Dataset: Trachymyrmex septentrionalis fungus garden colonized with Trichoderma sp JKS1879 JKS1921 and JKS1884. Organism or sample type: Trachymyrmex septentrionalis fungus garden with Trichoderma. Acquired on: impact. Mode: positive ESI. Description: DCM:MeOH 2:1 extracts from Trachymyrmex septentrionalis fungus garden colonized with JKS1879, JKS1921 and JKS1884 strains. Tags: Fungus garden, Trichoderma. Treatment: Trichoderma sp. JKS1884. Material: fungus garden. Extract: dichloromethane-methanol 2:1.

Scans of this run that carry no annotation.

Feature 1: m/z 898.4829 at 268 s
270.1599 33
271.1623 5
298.1542 45
299.1577 9
302.1493 65
303.1522 13
411.2379 72
412.2409 21
415.2347 15
441.1908 14
486.2110 17
599.2974 5
601.2599 5
712.3818 100
713.3849 40
714.3901 10
757.4050 9
785.4007 10
786.4033 6
870.4860 11
871.4949 7
898.4837 35

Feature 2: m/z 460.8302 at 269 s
118.1262 10
159.1158 6
183.1509 56
184.1542 7
185.1667 38
186.1715 4
197.1656 3
201.1610 7
211.1450 100
212.1474 12
213.1615 36
214.1622 5
215.1768 94
216.1796 11
227.1738 5
298.2120 10
324.2277 73
325.2308 16
395.2649 4
409.2805 27
410.2809 5
437.3156 4

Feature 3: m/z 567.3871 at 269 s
104.1124 4
183.1509 13
201.1601 100
202.1649 13
211.1456 15
215.1750 9
228.1352 53
229.1380 8
324.2280 23
325.2320 4
341.2176 42
342.2230 9
409.2790 9
412.2894 6
423.2590 7
424.2584 5
440.2867 33
441.2889 9
451.2553 7
452.2608 6
525.3383 23
526.3331 4

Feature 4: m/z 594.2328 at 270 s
131.0889 4
171.1186 5
173.1350 4
175.0767 9
185.0975 4
189.1296 7
199.1132 9
201.1309 4
203.0713 34
204.0754 6
217.1253 23
221.0817 100
222.0838 16
235.1357 7
245.1187 28
246.1179 8
263.1278 18
264.1320 6
268.0970 88
269.0999 14
281.1357 9
436.1750 5

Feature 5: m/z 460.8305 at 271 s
118.1255 8
159.1146 5
183.1508 60
184.1533 4
185.1674 40
186.1693 4
197.1640 5
211.1446 100
212.1469 11
213.1603 38
215.1761 92
216.1796 11
227.1755 4
296.2014 4
298.2118 14
323.2416 4
324.2269 94
325.2307 18
337.1509 29
409.2796 25
410.2837 7
437.3079 4

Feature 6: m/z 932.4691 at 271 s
205.0985 4
302.1491 80
303.1550 13
304.1443 23
332.1389 55
333.1419 9
415.2358 11
441.1891 11
445.2227 77
446.2241 27
486.2159 9
630.3456 40
631.3459 14
633.2834 8
746.3671 100
747.3712 51
748.3756 14
819.3851 6
873.4404 5
904.4771 13
905.4761 6
932.4708 26

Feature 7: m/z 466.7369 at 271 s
114.0961 7
114.1320 7
120.0859 21
130.0675 10
157.0779 23
159.0936 28
159.1149 83
187.1071 14
188.0719 32
205.0993 13
227.1760 7
269.1079 10
302.1486 34
304.1440 100
305.1463 27
332.1400 71
333.1417 16
338.1543 7
344.1386 7
441.1909 13
445.2223 37
446.2259 11

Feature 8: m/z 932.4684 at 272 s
157.0778 4
302.1499 76
303.1530 11
304.1450 22
332.1377 55
333.1403 12
415.2333 11
441.1933 8
445.2213 77
446.2242 21
447.2301 4
486.2128 10
630.3475 11
633.2805 7
746.3674 100
747.3704 46
748.3768 11
791.3886 5
819.3937 4
904.4754 11
905.4774 8
932.4719 29

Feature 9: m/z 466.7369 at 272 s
120.0841 19
130.0688 13
157.0781 22
159.0945 18
159.1151 90
160.1164 7
187.1090 8
188.0706 31
205.0984 15
227.1738 7
269.1075 13
302.1490 41
303.1517 7
304.1439 100
305.1471 24
327.1111 6
332.1385 99
333.1422 18
344.1397 8
441.1875 15
445.2225 43
446.2306 11

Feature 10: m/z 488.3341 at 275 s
133.1032 6
141.1048 11
169.0987 36
170.1035 6
183.1502 20
191.0344 9
201.1605 8
211.1456 35
212.1495 7
215.1766 100
216.1782 9
240.1715 10
267.1809 8
268.1648 69
269.1664 13
282.1869 6
324.2271 28
325.2263 6
353.2172 27
354.2195 11
409.2826 11
450.2722 11

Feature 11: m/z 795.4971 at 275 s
114.1311 6
142.0905 13
221.0794 12
229.1582 7
242.1504 4
245.1180 4
256.1350 4
270.1454 100
271.1497 17
272.1549 4
321.1751 4
341.2161 7
355.2272 5
369.2089 5
370.2003 4
383.2286 68
384.2284 24
482.2959 60
483.3000 10
484.3069 4
567.3484 13
568.3558 7

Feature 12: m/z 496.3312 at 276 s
118.1267 11
126.0220 6
158.0475 20
167.0837 14
183.1510 14
185.0938 25
197.1640 5
201.1630 7
211.1461 29
215.1763 100
216.1789 10
256.1668 4
266.1507 26
267.1541 4
283.1794 4
284.1610 48
285.1624 7
298.1749 5
324.2278 21
325.2283 5
369.2130 22
409.2793 6

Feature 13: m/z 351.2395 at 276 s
100.1175 100
114.1315 53
120.0854 27
128.1106 15
132.0841 35
156.1033 8
158.0944 11
175.1217 87
176.1197 13
185.1044 24
202.1096 10
203.1191 27
217.1691 16
231.1831 36
233.1644 22
234.1715 14
241.1861 9
245.1648 37
250.1419 8
273.1589 22
287.1867 9
302.2213 39

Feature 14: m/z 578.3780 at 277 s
183.1515 15
201.1618 16
203.0721 30
211.1447 14
214.1206 38
215.1749 100
216.1806 29
217.1264 34
221.0812 42
228.1344 75
229.1376 20
245.1197 68
263.1271 31
281.1327 19
324.2270 17
327.2021 16
341.2174 35
342.2193 28
426.2679 24
440.2873 21
441.2852 15
526.3391 14

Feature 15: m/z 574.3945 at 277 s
116.0761 3
118.1273 6
183.1508 9
201.1615 6
211.1103 3
211.1447 20
215.1759 100
216.1793 10
228.1350 57
229.1399 6
324.2278 26
325.2309 6
341.2184 42
342.2209 8
409.2787 12
410.2796 3
412.2911 4
426.2701 3
440.2869 32
441.2907 8
525.3372 25
526.3427 6

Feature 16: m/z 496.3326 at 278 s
114.1318 5
118.1276 6
128.1108 4
157.0994 7
158.0463 5
167.0836 15
183.1507 19
185.0929 26
186.0976 3
211.1446 39
212.1441 4
215.1765 100
216.1789 12
256.1624 4
266.1452 22
267.1536 4
283.1764 9
284.1599 39
324.2298 28
369.2128 26
370.2167 6
409.2834 7

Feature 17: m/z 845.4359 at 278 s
114.1327 14
284.1404 15
302.1499 100
303.1537 17
304.1451 14
332.1377 20
403.2092 37
404.2190 10
429.1957 9
431.2064 72
432.2072 26
445.2262 13
514.1985 8
516.2963 15
544.2911 58
545.2914 21
661.2849 10
732.3461 8
746.3678 14
774.3539 12
817.4427 9
845.4423 21

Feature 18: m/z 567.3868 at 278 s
104.1116 12
114.1337 8
131.0890 9
183.1491 12
184.0772 11
197.0935 10
211.1452 15
214.1191 45
215.1203 11
215.1751 100
216.1762 11
221.0836 10
235.1289 8
302.1022 7
324.2263 22
327.2046 46
328.2077 11
341.2162 8
409.2819 13
410.2879 8
426.2691 27
511.3278 26

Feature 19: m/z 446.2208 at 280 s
97.0710 11
116.0199 15
120.0163 33
120.0507 13
121.0000 16
129.0699 18
130.0540 48
134.0331 12
136.0466 15
138.0257 20
147.0470 15
148.0632 15
151.0839 12
157.1035 13
162.0248 100
185.0675 16
203.0766 13
207.1354 12
211.1566 17
249.1886 10
283.0659 11
353.1453 14

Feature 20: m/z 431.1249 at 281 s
107.0923 9
131.0857 5
133.1037 5
136.0636 11
145.1071 7
161.1336 7
177.1634 5
189.1655 6
207.1753 12
208.9986 32
210.0002 8
224.0240 47
274.1415 23
306.2049 17
343.0727 10
347.0547 8
352.1013 21
353.1116 8
366.1159 9
399.0961 100
400.1017 22
401.1030 7

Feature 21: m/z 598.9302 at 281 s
114.1323 100
201.1607 49
203.0713 5
215.1765 43
221.0862 9
245.1158 11
246.1107 7
257.1151 5
279.0649 13
284.1561 8
305.1661 5
307.1795 6
309.2053 6
319.1195 8
321.1376 8
364.1528 15
365.1537 5
369.2087 6
375.2417 7
388.2708 10
402.2735 9
529.3733 9

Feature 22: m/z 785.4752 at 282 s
114.1318 100
115.1326 9
245.1148 10
263.1254 8
270.1547 7
283.1937 7
289.1960 7
298.1511 10
299.1569 6
302.1506 53
303.1488 12
402.2746 24
403.2747 10
411.2410 16
412.2443 7
416.2354 5
515.3595 44
516.3639 11
712.3813 35
713.3867 11
714.3799 6
785.4825 12

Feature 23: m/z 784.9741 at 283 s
114.1324 100
115.1367 8
257.1112 6
263.1260 6
270.1591 9
289.1893 8
302.1482 42
303.1470 7
370.1987 12
402.2773 21
403.2722 6
411.2397 13
415.2321 5
469.2664 17
515.3557 43
516.3629 22
554.3204 5
600.3416 5
712.3837 37
713.3853 13
714.3910 7
784.9745 17

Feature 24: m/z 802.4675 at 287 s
114.1316 100
115.1350 13
263.1309 12
275.1781 6
281.1430 6
289.1870 18
302.1504 43
303.1523 11
303.2206 6
304.1513 9
332.1374 11
337.1506 6
402.2712 17
403.2756 8
415.2356 7
445.2275 28
446.2306 11
515.3615 50
516.3632 28
746.3665 22
747.3759 8
802.4608 7

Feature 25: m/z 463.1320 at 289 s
159.1143 9
203.0703 8
209.0345 16
214.1204 9
228.1538 11
241.0102 37
252.0885 9
253.0959 42
254.0952 9
281.0920 18
283.1062 27
299.0909 20
314.0732 10
329.0902 9
346.0770 86
347.0830 43
348.0883 9
361.0693 12
375.0808 100
376.0830 12
378.0670 58
379.0691 13

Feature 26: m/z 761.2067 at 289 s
178.0639 100
179.0670 14
194.0822 10
195.0859 10
205.0603 16
217.1224 8
221.0759 10
222.0729 11
231.0160 90
232.0150 9
233.0089 8
233.0544 7
245.1147 10
248.0559 6
251.0674 61
262.0960 13
263.1030 17
337.1518 16
341.1114 7
388.1256 11
531.2007 21
668.2607 26

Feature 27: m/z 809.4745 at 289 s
114.1319 100
115.1340 11
261.1937 4
289.1894 12
302.1506 36
303.1519 11
332.1375 7
337.1530 5
402.2736 30
403.2709 8
415.2333 5
445.2241 17
446.2251 5
455.2477 5
496.3058 4
529.3755 42
530.3788 18
581.3604 4
746.3668 35
747.3686 14
748.3715 4
809.4784 13

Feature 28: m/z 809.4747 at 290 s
114.1320 100
115.1350 10
261.1958 6
289.1923 13
302.1492 48
303.1527 6
304.1451 4
332.1382 12
369.2105 4
402.2734 33
403.2774 8
415.2287 6
445.2209 20
446.2213 8
515.3607 5
529.3734 48
530.3764 16
543.2562 4
746.3693 28
747.3732 18
748.3798 5
809.4771 21

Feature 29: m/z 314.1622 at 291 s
102.0974 8
112.0678 10
123.1233 9
125.0722 16
146.0639 19
147.0777 7
148.0789 27
160.0786 32
176.0700 21
188.0731 10
189.0792 9
189.1045 40
190.1082 12
201.1003 11
202.1089 8
203.0824 41
204.0829 9
217.0988 100
218.1047 58
245.0924 27
246.0993 11
247.1061 7

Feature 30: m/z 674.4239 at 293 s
100.1186 41
158.0876 3
175.1202 19
184.0797 4
185.1039 23
211.1427 4
217.1265 3
221.0784 4
232.1319 5
234.1199 3
263.1255 6
285.1906 17
302.2181 12
337.1509 15
338.1510 6
373.2057 4
384.1460 3
445.7362 3
500.3103 27
501.3146 13
502.3281 3
674.4250 100

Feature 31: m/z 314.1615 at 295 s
95.0899 12
107.0544 13
125.0755 32
135.1211 9
146.0629 51
147.0599 19
148.0806 34
157.1057 10
160.0770 49
175.0882 12
176.0724 22
189.0788 21
189.1035 41
190.1037 10
201.1052 11
203.0824 35
204.0863 13
217.0985 100
218.1051 64
219.1082 9
245.0964 30
246.0980 24

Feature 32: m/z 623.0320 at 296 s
287.9448 4
289.9428 6
290.9268 4
291.9362 4
329.9587 4
331.9547 9
351.9584 8
353.9568 5
373.9622 4
393.9695 19
395.9649 4
413.9744 16
415.9717 18
455.9854 17
457.9814 6
475.9901 21
477.9874 41
478.9888 5
540.0054 98
541.0066 10
558.0159 31
623.0306 100

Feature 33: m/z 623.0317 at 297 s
269.9380 4
289.9423 7
291.9388 4
331.9523 12
333.9487 5
351.9599 8
353.9550 5
373.9619 5
393.9693 19
395.9653 5
413.9760 14
415.9708 14
455.9863 21
457.9810 7
475.9937 20
477.9871 40
478.9873 5
540.0052 90
541.0067 13
558.0164 31
623.0319 100

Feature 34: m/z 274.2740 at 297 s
106.0912 25
127.0831 6
133.0743 5
133.1114 6
135.1187 5
136.0169 5
161.0882 5
171.1161 9
189.0412 6
191.1131 5
194.9978 9
195.0291 4
195.1176 6
217.0897 5
217.1250 8
222.1374 6
223.1628 5
230.2542 4
246.1405 5
247.1297 5
256.2629 25
274.2721 100

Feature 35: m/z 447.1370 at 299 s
133.0674 3
268.0805 5
269.0872 4
337.1510 100
338.1573 21
339.1565 3
405.2387 13
406.2418 5
423.2547 3
424.2469 3
445.3190 2

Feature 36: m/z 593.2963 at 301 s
131.0887 18
159.1155 13
171.1170 13
175.0786 9
189.1263 27
191.1071 9
199.1142 25
201.1587 12
203.0707 58
204.0735 16
217.1234 58
218.1277 12
221.0818 100
222.0813 9
227.1068 19
235.1307 12
245.1171 67
246.1218 19
263.1276 32
270.1527 12
337.1487 13
591.3698 21

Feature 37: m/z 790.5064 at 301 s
201.1299 6
215.1744 8
221.0822 13
245.1150 11
257.1537 4
263.1281 7
281.1400 7
324.2343 5
337.1506 54
338.1585 8
349.1593 4
365.1827 4
365.2278 14
366.2281 5
367.2024 4
367.2310 4
367.2521 4
369.2048 4
384.1476 14
385.1446 6
475.2829 4
790.5057 100

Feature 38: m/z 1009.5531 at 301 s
215.1768 100
263.1338 19
337.1554 19
355.1938 17
454.2656 16
456.1655 21
457.1759 10
458.1613 10
476.3219 15
551.2339 12
569.2466 19
583.2501 21
585.2659 15
597.2409 41
598.2344 17
692.3148 30
693.3272 15
710.3260 25
777.3652 25
778.3802 13
795.3860 29
796.3881 12

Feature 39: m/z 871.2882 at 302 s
337.1516 100
338.1545 18
339.1546 2
384.1470 24
385.1516 4
447.1365 6

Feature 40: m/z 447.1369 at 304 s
101.0801 3
104.1149 3
107.0839 4
133.1034 4
156.1390 3
157.1166 4
161.1325 3
183.1560 3
197.1222 6
200.0854 3
214.1583 3
227.1175 3
268.0829 11
269.0901 9
270.1461 3
277.2029 3
279.1663 4
299.1096 3
337.1510 100
338.1538 15
393.2817 3
407.2751 3

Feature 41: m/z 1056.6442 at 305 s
104.1156 7
211.1491 9
217.1329 8
221.0831 22
245.0929 13
263.1292 7
270.1450 7
281.1337 13
355.1949 7
359.0347 8
361.1602 6
399.2222 7
482.3339 6
499.3136 7
539.3254 8
567.3519 15
580.2650 7
584.2486 6
644.0055 7
697.3819 7
1054.6254 61
1056.6470 100

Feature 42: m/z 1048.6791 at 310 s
256.1298 19
270.1443 42
271.1461 11
355.1960 32
369.2125 52
370.2134 9
383.2263 23
395.2632 13
409.2793 10
454.2621 53
455.2680 13
468.2801 75
469.2835 19
482.2966 34
483.2968 9
496.3438 20
539.3171 83
540.3199 23
553.3323 100
554.3345 33
567.3489 33
568.3529 14

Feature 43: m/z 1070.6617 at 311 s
201.1606 2
245.0890 2
263.1297 2
312.2285 2
313.1520 2
324.2275 6
340.2249 4
376.2628 4
381.2891 3
398.2442 16
399.2418 3
409.2820 17
410.2859 4
424.2415 3
460.2668 7
461.2642 2
483.2996 2
868.5602 6
869.5476 3
884.0005 2
1068.6401 10
1070.6616 100

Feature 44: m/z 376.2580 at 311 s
125.0745 1
126.0584 1
191.1201 1
208.1456 3
209.1294 14
210.1181 2
210.1288 2
218.1293 5
219.1140 2
274.1909 1
275.1752 8
276.1780 1
292.2011 22
293.1862 15
294.1888 2
302.1854 28
303.1882 4
343.2253 1
358.2471 3
359.2524 1
376.2580 100

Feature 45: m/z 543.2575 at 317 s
131.0904 14
147.0834 8
171.1201 17
173.1364 8
175.0779 28
185.1000 9
189.1306 12
199.1108 13
201.1268 9
203.0717 75
204.0728 11
217.1230 37
221.0807 46
227.1040 10
245.1163 62
246.1212 10
247.1329 100
248.1417 8
257.1151 9
263.1256 27
264.1277 8
270.1456 16

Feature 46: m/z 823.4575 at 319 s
128.0750 10
147.0465 39
185.0885 7
221.0833 5
243.1389 5
256.1278 12
257.1143 98
258.1174 12
270.1491 9
271.1276 31
284.1606 20
342.2023 15
369.2101 30
370.1969 100
371.1967 22
372.2024 5
384.2159 10
454.2648 12
455.2495 60
456.2543 10
457.2413 6
497.2852 9

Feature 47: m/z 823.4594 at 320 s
102.0601 5
128.0753 7
147.0473 23
185.0939 2
256.1299 3
257.1134 100
258.1172 11
266.1501 5
270.1464 4
271.1302 3
284.1606 17
341.2202 3
342.2028 17
343.2055 4
369.2119 19
370.1969 98
371.1996 20
372.2031 3
454.2569 3
455.2481 58
456.2513 14
457.2532 3

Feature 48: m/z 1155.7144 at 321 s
101.0803 1
263.1374 1
281.1416 1
293.0976 1
370.2093 1
384.2126 1
398.2718 1
409.2787 1
454.2696 1
468.2757 1
469.2595 2
539.3000 2
540.3235 1
553.3331 2
602.3580 1
603.3678 1
622.0189 1
669.3805 1
847.1728 1
1084.6833 1
1153.7130 1
1155.7152 100

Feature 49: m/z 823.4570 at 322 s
128.0745 11
142.0864 6
147.0459 26
221.0851 6
256.1302 12
257.1132 100
258.1150 16
259.1146 7
266.1486 8
270.1449 24
271.1261 12
284.1589 19
285.1617 6
342.1993 19
369.2095 48
370.1970 89
371.1957 23
437.1907 24
438.1929 16
454.2674 17
455.2505 49
456.2523 25

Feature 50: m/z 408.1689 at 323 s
121.0321 28
139.0299 2
149.0626 100
150.0659 10
167.0725 13
195.1033 7
205.0186 4
217.0850 15
223.0283 5
235.0930 4
241.0372 6
259.0493 51
260.0539 5
261.0513 2
269.0697 7
277.0587 3
279.0897 3
287.0775 21
297.1006 7
315.1116 47
316.1133 9
333.1241 3

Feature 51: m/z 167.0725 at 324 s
95.0547 54
105.0757 3
111.0484 12
112.0499 2
121.0329 100
122.0351 17
123.0478 12
125.0549 2
149.0639 14
151.0763 3

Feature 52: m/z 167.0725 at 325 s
95.0551 40
96.0592 4
106.0674 3
111.0482 12
121.0332 100
122.0398 3
123.0440 3
138.9998 2
149.0648 8
167.0694 2

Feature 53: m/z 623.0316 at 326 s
183.1501 4
211.1452 11
287.9476 6
289.9445 6
309.9525 4
324.2264 12
331.9547 12
351.9603 8
353.9553 5
393.9698 24
409.2779 4
413.9760 17
415.9714 16
455.9868 20
457.9811 6
475.9931 22
477.9894 40
540.0058 100
541.0085 13
558.0167 35
559.0175 5
623.0317 99

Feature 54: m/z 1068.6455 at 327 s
183.1498 2
256.1294 2
270.1387 3
271.1302 2
356.1950 2
369.2147 3
370.2081 2
383.2304 4
409.2845 1
440.2462 4
469.2696 3
470.2625 2
482.3008 3
483.2828 2
484.2951 2
553.3301 3
554.3286 6
555.3297 3
567.3476 4
568.3514 4
569.3386 3
1068.6475 100

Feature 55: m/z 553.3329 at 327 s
101.0751 11
128.0739 16
142.0871 5
199.0782 4
205.1588 5
214.1532 5
228.1349 8
240.1046 6
242.1583 7
256.1292 100
257.1117 13
259.1011 8
270.1418 16
271.1352 5
273.1127 5
341.2126 7
342.2043 4
369.2123 25
370.2017 8
394.2325 5
532.7891 5
550.8218 8

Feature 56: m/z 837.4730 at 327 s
142.0899 10
185.0945 5
243.1358 3
256.1262 4
257.1128 9
266.1510 4
270.1458 4
271.1291 100
272.1321 11
284.1605 15
296.1972 4
328.1854 4
356.2194 12
357.2216 3
369.2132 16
370.2016 7
383.2245 3
384.2123 86
385.2146 16
455.2460 6
469.2647 54
470.2680 15

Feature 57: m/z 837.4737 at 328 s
102.0622 3
142.0887 13
185.0940 4
243.1337 3
256.1262 3
257.1109 6
266.1526 3
270.1458 6
271.1284 100
272.1313 15
284.1601 15
327.1646 3
328.1834 3
356.2150 8
369.2112 15
370.1986 8
383.2285 6
384.2122 71
385.2143 15
469.2646 37
470.2673 9
471.2694 3

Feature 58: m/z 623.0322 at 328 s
183.1500 4
211.1448 8
289.9442 5
290.9249 5
324.2274 11
329.9571 4
331.9531 13
351.9590 9
353.9574 5
393.9693 22
395.9663 5
413.9759 13
415.9718 13
455.9878 17
457.9837 5
475.9915 20
477.9882 35
478.9870 5
540.0052 100
541.0093 9
558.0146 33
623.0316 97

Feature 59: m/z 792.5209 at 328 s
114.1316 1
201.1618 3
215.1752 2
221.0798 1
242.1139 3
256.1294 7
257.1154 2
268.1654 1
324.2295 1
328.1980 1
341.1824 4
355.1936 5
356.1829 4
357.1780 1
369.2113 2
370.1895 2
426.2318 1
440.2508 3
441.2407 2
692.4391 2
790.5078 3
792.5201 100

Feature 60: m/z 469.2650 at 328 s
102.0617 6
104.0843 2
104.1109 12
114.0946 11
125.0055 3
133.1000 2
142.0897 14
147.1177 3
171.0779 3
177.1320 2
184.0752 100
187.1491 2
191.1156 4
197.1288 3
201.1657 3
208.0799 3
258.1093 4
270.1466 4
271.1264 11
272.1382 3
285.2402 5

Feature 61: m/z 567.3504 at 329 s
101.0765 16
114.0959 8
142.0891 18
169.0989 9
173.1306 8
183.1522 11
197.1296 8
201.1604 5
211.1455 16
214.1575 8
228.1370 4
242.1493 7
256.1287 10
270.1454 100
271.1474 18
282.1816 10
310.2128 7
324.2266 10
367.2335 4
369.2125 10
383.2278 19
384.2273 6

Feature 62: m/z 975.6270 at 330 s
101.0760 4
142.0897 7
211.1446 3
270.1449 79
271.1486 11
318.2999 4
324.2277 9
341.2167 5
355.2332 4
369.2121 3
383.2280 82
384.2292 15
385.2275 3
409.2798 12
410.2857 4
426.2694 4
482.2968 100
483.3001 27
484.3046 6
567.3491 78
568.3511 23
569.3593 5

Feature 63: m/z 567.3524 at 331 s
101.0774 13
114.0958 9
142.0890 15
169.1346 9
173.1302 19
183.1501 12
197.1294 26
201.1600 6
211.1457 30
211.2079 6
214.1577 8
256.1276 9
268.2295 8
270.1440 100
271.1461 18
282.1810 11
310.2132 27
324.2266 15
369.2155 13
383.2286 18
384.2273 8
395.2648 8
